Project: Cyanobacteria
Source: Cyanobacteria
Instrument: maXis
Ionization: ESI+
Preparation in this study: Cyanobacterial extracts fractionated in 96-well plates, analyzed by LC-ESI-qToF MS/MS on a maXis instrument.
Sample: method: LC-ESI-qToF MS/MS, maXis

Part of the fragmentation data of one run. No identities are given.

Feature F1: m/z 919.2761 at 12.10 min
158.9170/17  226.8874/23  257.0230/100  258.0319/16  259.0047/19  261.0568/15  441.1640/23  538.0676/13  591.0856/32  592.0836/18  624.0682/16  659.0862/24  677.1097/19  787.6083/21  832.3076/13  833.2991/16  875.3168/22  915.9006/18  916.3251/14  916.9027/21  917.3152/13  919.2890/63

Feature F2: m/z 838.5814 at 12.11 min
129.9509/9  149.0886/9  173.0274/100  174.0299/12  226.8851/51  227.8959/10  265.8828/13  266.9791/9  291.1021/9  341.1116/10  361.1285/11  362.8171/24  430.7944/18  481.3723/14  498.7626/11  535.1002/10  566.7221/22  585.2815/12  586.2965/10  613.2625/11  702.6621/20  771.2589/11

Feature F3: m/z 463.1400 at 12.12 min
179.9146/44  226.8854/100  227.8882/54  230.0469/46  242.2170/87  243.2341/65  293.0137/53  305.9594/85  312.2383/51  393.0940/86  394.0897/53  398.1215/51  404.1226/52  419.1508/59  430.7992/67  439.9949/57  459.8246/57  460.0508/44  460.1404/44  460.1874/52  461.0371/49  461.2312/58

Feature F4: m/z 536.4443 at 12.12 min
178.1098/9  226.8847/23  255.2099/9  263.0921/9  265.8838/15  266.8848/12  268.9169/10  284.2098/16  285.2304/10  356.0251/10  399.1861/12  404.7829/10  422.0071/13  458.2729/9  469.8452/9  487.6762/9  492.4078/9  532.6866/9  533.0947/9  533.2286/16  534.4389/13  536.4517/100

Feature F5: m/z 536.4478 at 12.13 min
111.1217/53  180.0878/44  223.0636/51  227.9523/72  241.2151/63  254.2859/70  257.1003/55  265.9621/91  270.3229/52  281.0572/53  282.3136/75  316.7948/47  402.9384/43  455.1841/51  455.9699/43  471.7972/54  485.7914/49  492.5498/100  493.5609/67  532.3704/51  533.5724/86  534.4524/55

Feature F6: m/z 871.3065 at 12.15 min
150.0803/11  195.0490/8  226.8814/37  362.8151/10  430.7837/10  466.3987/11  533.0935/19  534.1002/10  566.7192/11  567.7287/9  592.0852/34  593.0952/81  594.0999/22  595.0988/12  602.2658/8  732.4399/9  867.3575/14  868.3690/18  869.3510/9  869.3916/12  869.4643/11  871.3075/100

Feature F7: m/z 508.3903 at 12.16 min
129.0940/6  135.0802/8  148.9758/5  155.0196/5  239.0151/6  243.0585/6  256.1844/9  270.2476/5  284.2055/7  309.0378/5  331.0422/5  333.2142/5  356.2777/5  421.0913/9  437.0977/6  438.0372/6  443.9988/6  466.3565/10  471.1924/5  506.4181/11  506.6636/6  508.3938/100

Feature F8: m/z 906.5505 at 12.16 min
226.8843/40  257.0229/14  362.8187/12  430.7778/24  444.9827/13  493.1580/12  494.4154/16  504.0942/12  538.0978/15  607.0829/12  622.0919/11  625.0854/16  625.1699/11  634.6879/19  702.6502/25  703.6561/12  770.6140/15  771.6113/12  838.5796/31  903.2888/100  904.2942/45  904.3748/16

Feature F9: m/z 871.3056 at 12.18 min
158.8653/14  177.9957/10  226.8159/15  243.7944/16  290.0114/11  353.7141/9  362.7094/9  409.9800/11  522.3184/10  532.9298/43  533.9281/20  566.5557/23  591.9052/74  592.9113/100  593.9129/69  594.9217/25  867.0997/11  867.1479/9  868.0995/10  869.0457/13  869.1157/18  869.2053/26

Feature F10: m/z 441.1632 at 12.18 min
132.9113/56  143.9927/63  166.0706/63  182.9853/53  188.8973/42  237.0792/54  248.9177/46  272.8893/49  286.1454/68  370.9399/100  399.1288/52  414.3174/70  436.9666/54  437.9732/96  438.9677/98  439.0608/90

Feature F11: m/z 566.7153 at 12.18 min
156.9897/11  158.8672/54  206.0337/13  226.8138/100  227.8150/17  232.8377/13  267.1621/12  282.1458/20  292.9186/12  294.7629/40  362.7046/81  430.6508/34  510.2518/14  520.1837/13  521.2518/12  562.9755/12  563.9565/18  563.9979/22  564.8813/18  564.9862/24  565.0559/23  565.1284/12

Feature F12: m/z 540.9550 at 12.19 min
122.0218/58  124.9632/44  150.9570/49  254.1319/54  263.0008/47  265.7980/43  270.1489/41  282.1449/58  336.7240/50  336.8554/48  338.8263/51  429.9052/45  474.0498/42  492.2541/58  502.1921/100  507.4889/42  537.2494/69  537.2900/58  537.8385/46  538.2406/55  538.2584/63  538.9926/79

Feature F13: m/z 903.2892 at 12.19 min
95.0440/35  226.8143/100  283.1014/27  337.0709/31  362.7059/79  430.6598/72  466.2447/33  498.5924/36  564.9088/31  565.9011/29  566.5515/48  567.4780/29  622.9058/31  624.8859/33  634.4906/32  635.9180/27  702.4340/47  770.3773/45  885.0117/30  900.6091/31  901.0312/37  901.1219/44

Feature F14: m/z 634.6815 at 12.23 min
158.9655/44  175.0340/11  183.1073/13  226.9523/100  235.1286/12  265.2788/12  265.9621/21  362.9254/62  368.2981/11  422.4833/12  430.9118/64  431.3519/12  431.9168/16  452.4205/12  463.3423/12  510.5601/13  565.2985/12  631.4860/50  631.5344/18  632.3721/12  632.4910/22  632.7107/13

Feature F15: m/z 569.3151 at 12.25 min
86.0250/18  122.0485/19  136.0581/18  158.8978/28  226.8548/100  227.8615/19  265.8424/30  282.1936/23  291.0690/60  294.8180/36  351.1436/20  362.7742/47  430.7283/38  432.7214/19  522.3459/36  530.3008/30  536.1061/19  566.3846/29  566.4761/19  567.0336/29  567.2245/20  567.3849/55

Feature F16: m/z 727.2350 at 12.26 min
137.9700/5  158.8985/5  226.8586/5  235.0329/5  300.7721/6  315.0603/6  319.0957/5  347.0917/5  375.0159/5  409.0103/6  443.1758/6  589.0661/5  657.0797/8  661.2344/6  671.2327/7  685.1456/100  686.1472/48  687.1558/11  724.2220/8  725.0930/6  725.1444/7  725.2275/8

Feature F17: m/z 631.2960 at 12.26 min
122.0439/21  129.9370/16  147.0197/17  158.8939/61  169.0326/18  197.9012/18  208.9671/22  226.8565/68  275.8109/16  294.8195/36  362.7743/100  430.7321/74  498.6943/21  530.1436/17  617.1679/22  627.1283/17  628.2300/23  628.8129/21  629.0048/17  629.0641/20  629.1104/22  629.2091/20

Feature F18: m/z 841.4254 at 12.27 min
158.8988/30  226.8572/100  226.9574/11  227.8630/12  282.1579/11  291.0722/19  309.1170/12  362.7777/22  430.7295/22  470.0669/12  473.1301/11  498.6872/11  535.2037/14  566.6506/26  605.6519/15  634.6191/26  702.5620/47  771.1686/22  807.4947/11  838.8176/11  839.1849/14  839.3215/32

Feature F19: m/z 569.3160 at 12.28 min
142.1059/15  158.8492/32  210.8405/13  226.7919/100  290.9865/75  291.9908/14  294.7323/18  321.0638/12  362.6698/39  395.1722/12  398.0324/12  478.1951/13  505.0785/15  511.2029/16  522.1930/19  530.1584/31  531.1500/13  538.4690/16  565.9368/17  566.0477/12  566.2192/23  567.2197/30

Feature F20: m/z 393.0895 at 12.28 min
148.9187/42  149.9342/40  158.8520/98  226.7962/34  254.8821/39  258.7969/39  262.9028/45  324.8302/44  326.9647/37  344.8901/37  348.8172/42  349.0401/43  352.9084/46  389.8990/48  389.9791/100  390.9121/51  390.9907/42

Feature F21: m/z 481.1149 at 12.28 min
188.8852/26  210.9936/24  216.9635/28  226.0950/24  229.0839/22  236.9421/28  240.0911/28  256.0829/28  286.9417/28  325.0288/27  341.7829/33  411.2650/32  440.9863/100  441.0530/29  441.9841/32  442.9810/25  477.2125/27  477.9456/25  477.9847/24  478.9005/53  479.0755/29  479.1659/24

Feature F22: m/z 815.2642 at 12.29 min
150.0224/100  151.0279/27  202.8843/26  217.0055/24  226.7958/54  264.0168/23  277.9921/23  293.9388/26  322.7341/31  337.0553/25  339.0157/26  442.9601/23  535.0953/24  553.9640/26  608.6779/23  731.0099/25  781.9738/31  811.0737/28  812.0132/33  812.9967/44  813.0749/40  813.1472/36

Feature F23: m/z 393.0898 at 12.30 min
148.9828/32  158.9184/60  172.0721/33  221.0374/27  226.8894/61  242.9633/37  266.1661/28  287.0157/26  333.1471/25  353.1546/31  375.1817/28  390.1501/100  391.0826/63  391.1657/46

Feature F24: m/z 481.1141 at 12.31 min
141.0861/35  158.9184/33  188.9568/35  207.0809/35  226.8858/42  271.0705/32  285.2151/32  286.7427/32  321.1459/35  331.0912/37  345.1097/30  395.0029/32  413.1435/42  433.2016/35  441.1097/32  441.1688/51  441.2208/35  442.1642/32  446.2520/35  478.3823/100  479.1459/45  479.2170/42

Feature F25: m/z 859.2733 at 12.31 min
107.0588/22  175.0260/20  180.9961/25  189.0361/21  226.8882/100  294.8618/24  315.0636/20  441.1723/50  442.1760/21  444.9920/22  466.3944/50  467.4120/23  475.1821/22  498.7493/31  641.3322/22  741.3120/30  812.2289/21  856.4020/24  856.5889/25  857.3252/31  857.3722/22  857.4670/43

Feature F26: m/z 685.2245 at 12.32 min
197.1983/12  205.1088/10  211.2038/9  226.9557/27  233.1160/9  243.9440/8  262.1893/8  264.2329/8  267.1131/8  304.2248/15  347.9647/8  383.9660/10  429.3085/9  430.9222/13  440.2083/8  544.5007/8  545.2903/9  637.5200/8  681.4207/11  682.8344/8  683.3024/9  683.4322/100

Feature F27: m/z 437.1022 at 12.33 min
133.0863/40  135.0054/33  188.9862/30  226.9539/38  244.1633/31  246.1199/40  252.8745/31  297.0448/34  302.9904/31  304.9749/48  321.1415/40  367.2029/30  371.1617/31  392.1863/33  418.0896/35  423.3549/33  434.2833/69  435.2263/67  435.2911/100

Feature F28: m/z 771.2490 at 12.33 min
109.0880/12  136.1129/12  158.9632/33  219.0106/11  226.9520/100  275.1703/11  301.2023/11  362.9254/31  372.1921/15  430.9128/30  493.2941/14  498.9004/19  522.5905/11  563.1572/11  566.8793/47  633.5060/16  634.8761/22  645.5389/12  767.4860/13  767.5489/18  769.4333/16  769.5591/15

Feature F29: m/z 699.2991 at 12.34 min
158.9636/38  162.9831/12  179.1518/14  219.1043/19  226.9540/83  243.1724/12  336.9214/11  358.0743/12  359.2124/11  362.9249/17  427.2809/11  430.9126/100  498.8991/18  532.8621/12  566.8908/30  570.4105/18  631.4799/14  633.5080/17  644.3362/12  656.5620/13  696.6393/15  697.4525/13

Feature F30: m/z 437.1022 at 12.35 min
179.1171/32  197.2206/28  278.7269/27  301.9935/35  309.1942/26  322.1442/27  371.1600/24  372.1690/24  374.2654/68  389.8921/30  392.3005/31  434.2864/63  435.2016/18  435.2896/100

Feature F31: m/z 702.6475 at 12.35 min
158.9642/61  186.1301/10  196.0263/13  214.9713/11  226.9524/100  315.3762/11  362.9234/24  430.9129/97  443.2151/10  498.9041/21  506.4360/10  566.8847/17  569.4932/15  620.4024/10  641.1425/13  682.5117/11  699.3766/15  699.4138/11  699.5098/13  700.0016/11  700.5203/19  700.6201/10

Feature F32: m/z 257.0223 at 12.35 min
120.0761/66  135.0956/73  189.0819/56  217.1181/68  222.0899/71  225.1071/60  255.1103/60  255.1516/100

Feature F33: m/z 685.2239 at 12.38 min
159.9691/8  165.0168/8  191.1839/9  259.1374/10  265.2854/8  287.9415/8  311.3046/9  316.2005/8  319.2332/8  362.9258/11  371.1527/8  406.3253/8  427.3197/8  430.9018/8  431.2200/8  435.2168/7  597.3456/8  613.3339/15  619.4468/14  667.6274/8  683.4316/100  683.5845/14

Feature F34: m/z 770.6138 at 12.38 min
108.0803/19  122.0951/10  158.9626/22  159.9666/16  200.1097/14  226.9521/100  294.9429/14  303.2470/11  362.9265/17  362.9826/11  377.2284/17  378.2575/11  388.2645/11  430.9135/41  452.3108/13  498.8991/25  559.3014/10  566.8900/40  634.8743/19  702.8555/13  706.6334/11  727.5616/10

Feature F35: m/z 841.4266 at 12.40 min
122.1023/9  164.9300/9  226.9524/100  291.1915/21  294.9396/19  362.9286/19  430.9115/20  433.3279/9  522.5964/10  565.2323/10  566.8850/40  585.4442/17  586.4496/18  634.8716/11  701.5250/11  702.8599/24  771.4724/19  771.8578/9  772.4788/10  839.1828/20  839.5900/10  839.6601/13

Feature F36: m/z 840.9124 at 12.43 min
158.9653/14  226.9527/72  228.9636/13  265.9618/18  294.9448/17  362.9295/43  363.9260/13  430.9158/25  498.8965/15  522.5903/13  566.8851/16  634.8802/14  702.8632/48  729.5395/12  741.4825/13  771.4836/21  772.4719/12  837.5735/21  838.5396/12  838.7587/12  838.8365/20  839.1685/100

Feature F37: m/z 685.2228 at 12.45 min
122.0940/7  158.9668/7  197.1821/6  217.1716/7  220.1465/7  226.9501/24  267.1887/6  311.3193/6  345.0172/6  345.2427/8  362.9171/9  370.3566/8  433.2978/6  482.2076/7  519.5712/8  566.9052/7  597.3177/7  605.9227/7  613.3418/6  681.5213/8  683.4316/100  683.5120/10

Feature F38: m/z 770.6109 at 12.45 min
107.0897/11  133.1027/12  141.0962/11  158.9638/28  226.9512/100  227.9531/13  311.9305/11  341.2316/12  362.9280/13  383.3707/10  430.9138/47  466.5403/15  466.8885/11  469.9225/16  497.2590/13  498.9026/59  499.8959/14  566.8842/13  632.4940/14  702.8604/14  706.6392/12  758.8690/12

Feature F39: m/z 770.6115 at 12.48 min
108.0807/22  150.1290/10  158.9651/33  170.1048/10  226.9529/100  227.9494/11  304.9695/10  347.2615/11  362.9294/21  389.2432/10  430.9143/53  441.2591/10  469.9301/12  498.9013/47  499.9050/14  540.4481/10  566.8918/32  571.3784/10  634.8753/25  702.8586/17  706.6508/12  767.4741/11

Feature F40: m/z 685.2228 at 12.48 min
129.9854/7  151.1254/8  158.9647/12  176.0631/8  183.1083/7  189.1076/7  226.9551/16  237.1602/10  261.1381/8  311.3083/7  321.1574/8  401.3246/7  446.3904/7  480.9903/8  511.4378/7  585.3571/8  648.6503/7  660.1036/9  665.2775/7  682.2400/7  683.4272/100  683.5740/8

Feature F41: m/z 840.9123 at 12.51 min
226.8554/100  228.8582/8  291.0667/8  294.8119/30  362.7718/36  363.7793/18  423.1695/8  430.7317/39  498.6837/10  515.6906/9  566.6495/20  634.6097/19  702.5634/41  703.5720/9  706.3221/9  755.2212/11  770.5172/22  771.1465/17  838.4866/16  838.8171/49  839.1253/9  839.2107/24

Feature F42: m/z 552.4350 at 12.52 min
129.9368/18  191.0212/13  194.0551/15  216.8280/15  226.8557/14  254.1743/36  268.1847/19  284.1769/13  311.1670/13  332.0362/17  362.7849/17  419.8813/15  447.9006/13  481.0527/16  482.0753/20  508.3260/78  510.3391/13  520.3884/14  549.1684/21  550.0993/14  550.3461/19  550.3882/100
